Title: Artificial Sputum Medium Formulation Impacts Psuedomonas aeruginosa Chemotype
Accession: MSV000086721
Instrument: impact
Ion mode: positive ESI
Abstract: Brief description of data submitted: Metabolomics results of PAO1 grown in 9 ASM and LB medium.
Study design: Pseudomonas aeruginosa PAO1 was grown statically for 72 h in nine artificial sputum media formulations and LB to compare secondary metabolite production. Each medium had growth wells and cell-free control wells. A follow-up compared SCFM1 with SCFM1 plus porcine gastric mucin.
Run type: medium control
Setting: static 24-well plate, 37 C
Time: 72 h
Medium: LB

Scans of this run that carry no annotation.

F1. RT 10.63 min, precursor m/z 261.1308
mz|Relative
261.1310|47
188.0735|10
184.1006|8
176.0685|8
175.0621|100
147.0675|16
136.0720|8
134.0541|7
109.0776|8
101.0618|8

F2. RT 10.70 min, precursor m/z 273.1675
mz|Relative
273.1678|100
257.1422|6
232.0609|10
212.0771|7
211.0878|7
202.9901|6
186.0497|6
174.0565|6
172.0786|6
171.0579|6
146.0805|7
131.0867|5
129.0721|6
121.1007|6
83.0869|8

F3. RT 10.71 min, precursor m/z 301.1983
mz|Relative
301.1984|100
255.1492|5
240.2353|5
240.1643|6
207.1018|5
194.1215|6
157.0824|5
155.0330|6
144.0951|5
139.0764|6
117.0676|11
109.0991|5
108.0786|6
102.0933|5
91.0521|12
83.0882|9

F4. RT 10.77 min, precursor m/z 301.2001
mz|Relative
301.1975|100
203.1450|5
124.0394|6
109.1010|6

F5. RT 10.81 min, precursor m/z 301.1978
mz|Relative
301.2003|100
255.1579|20
213.1099|5
201.0742|5
175.0651|5
169.0865|5
159.1152|9
142.0816|5
131.0906|5
121.1020|6
120.0993|6

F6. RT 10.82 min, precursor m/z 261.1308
mz|Relative
261.1347|86
247.1209|17
245.1764|17
202.0912|19
189.0635|21
175.0620|100
147.0666|31

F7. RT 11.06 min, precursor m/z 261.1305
mz|Relative
261.1325|50
202.0796|12
176.0650|30
175.1127|12
175.0611|100
168.1113|12
147.0652|17
131.0685|14
127.0160|15
123.0797|14
105.0684|17
91.0513|15

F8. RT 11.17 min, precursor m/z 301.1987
mz|Relative
301.1982|100
260.1402|3
240.2325|4
170.0933|3
163.1178|4

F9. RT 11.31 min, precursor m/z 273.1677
mz|Relative
273.1669|100
232.0612|35
230.1458|6
189.1098|5
186.0580|6
148.0851|5

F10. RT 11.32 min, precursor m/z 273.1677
mz|Relative
273.1660|100
233.0714|7
232.1061|7
232.0599|32
230.1339|9
172.0774|12
171.9715|5
144.9949|14
144.0930|6
123.1186|7
106.0910|10

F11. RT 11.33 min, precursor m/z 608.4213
mz|Relative
608.4193|100
606.6812|3
606.3893|5
561.9278|8
548.9252|5
547.8986|5
545.9075|5
544.9105|15
543.9113|10
530.8868|5
529.8914|8
528.8993|4
527.8964|4
526.8998|20
525.8970|46
524.9033|3
523.9030|8
461.3022|3
434.2414|3
421.2465|3
414.2162|4
355.9276|8
355.2814|3
343.9243|4
335.2103|3
332.2307|3
331.9312|5
300.9184|3
263.1654|3
232.0612|4
227.1299|3
201.1103|4
193.0788|3
137.0569|3
129.0544|3
110.0418|5

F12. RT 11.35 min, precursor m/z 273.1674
mz|Relative
273.1666|100
233.0620|4
232.1161|4
232.0603|15
230.1389|5
216.1322|4
147.1174|4
145.0775|4
140.1148|4
117.0584|4

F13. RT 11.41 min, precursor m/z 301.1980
mz|Relative
301.1985|100
299.3342|4
284.2942|7
255.1555|10
244.1352|4
240.2274|4
212.2488|4
204.2003|5
199.0588|5
179.1040|5
159.1307|5
146.0610|5
117.0733|6
109.0989|4
107.0856|5
93.0679|4

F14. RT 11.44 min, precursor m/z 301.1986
mz|Relative
301.1974|100
241.0019|3
199.1324|3
197.1136|4
190.1604|4
159.1131|6
157.0844|11
132.0638|5
100.0735|3

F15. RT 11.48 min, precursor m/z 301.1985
mz|Relative
301.1984|100
268.1121|6
240.2383|8
210.0780|5
188.0694|5
157.0862|6
138.1293|5
117.0766|8

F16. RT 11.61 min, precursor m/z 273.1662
mz|Relative
273.1674|100
256.2660|4
250.0666|4
232.0620|25
200.9332|4
175.0645|4
164.1080|3
148.0827|4
144.9934|4
142.0587|6
131.0827|4
107.0415|4
97.0645|5

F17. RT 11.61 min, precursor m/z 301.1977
mz|Relative
301.1965|100
299.1746|6
215.1232|5
165.1342|5
160.1329|5
159.1125|5
149.0943|5
117.0692|9
104.9732|5
71.0839|6

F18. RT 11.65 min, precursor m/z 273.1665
mz|Relative
273.1676|100
233.0643|4
232.0617|14
183.0976|5
174.0166|5
169.0825|4
159.1191|6
150.0780|6
131.0847|5
120.0801|5

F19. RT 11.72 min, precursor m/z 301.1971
mz|Relative
301.1980|100
255.1585|5
240.2355|9
174.0810|6
165.0087|6
163.0712|5
159.1187|5
142.1076|6
117.0783|9
91.0540|5
71.0482|8
69.0690|5

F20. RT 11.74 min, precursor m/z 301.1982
mz|Relative
301.1982|100
240.2323|4
228.1294|4
159.1169|4
117.0741|5
83.0869|6

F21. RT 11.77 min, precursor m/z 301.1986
mz|Relative
301.1974|100
299.1915|4
255.1538|4
240.2298|4
219.1014|3
210.0823|4
159.1151|4
118.0465|3

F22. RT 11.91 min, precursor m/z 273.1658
mz|Relative
273.1671|100
232.0639|19
212.0788|5
144.9951|13
113.0590|5

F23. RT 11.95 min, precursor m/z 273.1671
mz|Relative
273.1674|100
232.0662|12
192.0799|4
187.0945|4
175.1526|4
144.9942|8
132.9880|4
114.0928|5
107.9704|5

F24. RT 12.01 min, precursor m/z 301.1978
mz|Relative
301.1981|100
255.1555|8
212.0762|5
194.0790|5
160.9867|5
117.0700|10
100.1205|7

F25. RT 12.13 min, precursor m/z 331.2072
mz|Relative
331.2095|100
329.3886|5
204.1032|4
201.0735|6
165.0895|5
157.0480|6
124.0964|6
98.9863|8
91.0540|6

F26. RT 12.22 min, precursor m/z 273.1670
mz|Relative
273.1669|100
234.0604|4
232.9967|3
232.0611|34
199.0791|4
141.0629|5

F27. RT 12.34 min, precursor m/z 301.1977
mz|Relative
301.1989|100
299.3527|7
299.2188|4
255.1534|6
117.0704|8
91.0546|4
69.0678|5

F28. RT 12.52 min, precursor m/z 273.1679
mz|Relative
273.1691|100
232.0624|58
197.1096|6
157.0885|10
144.9921|11
140.0662|4
124.0900|4
95.0851|7

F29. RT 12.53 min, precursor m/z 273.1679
mz|Relative
273.1682|94
234.0576|13
232.0624|100
217.1052|8
162.9934|4
160.0780|4
159.0650|8
144.9960|11
141.0574|4
135.0057|4
128.1460|6
107.9661|5

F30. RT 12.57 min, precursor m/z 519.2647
mz|Relative
519.2626|100
517.3141|1
517.2513|3
485.0952|3
437.2906|1
407.3044|1
405.0647|1
383.0034|1
375.1564|1
370.1177|1
332.1378|1
319.2228|1
311.0619|1
291.1661|1
280.0479|1
266.1329|1
265.0962|1
255.0443|2
254.0446|9
240.8890|1
233.0690|2
232.0645|3
174.0141|1
80.9517|2

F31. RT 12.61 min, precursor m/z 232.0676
mz|Relative
232.0688|100
190.1314|5
149.0950|5
146.0049|7
144.9975|51
128.1066|7
126.9774|8
121.0695|4
107.9719|5
107.0725|4
100.0782|7
86.0994|5
66.0343|7

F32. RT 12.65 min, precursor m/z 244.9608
mz|Relative
214.1516|4
185.9863|3
164.9349|6
163.0371|5
162.9152|3
162.0563|4
124.0914|7
104.9952|47
82.9463|19
80.9501|100

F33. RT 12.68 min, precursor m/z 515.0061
mz|Relative
270.0005|3
268.9969|51
187.9986|4
186.9941|100
104.9916|56

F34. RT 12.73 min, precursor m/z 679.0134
mz|Relative
515.0081|3
433.0047|9
351.0012|8
270.0040|5
268.9980|100
186.9951|50
104.9922|13

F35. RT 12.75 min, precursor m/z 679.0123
mz|Relative
434.0059|4
433.0047|16
351.0032|3
270.0026|8
268.9973|100
187.9985|3
186.9946|56
104.9917|16
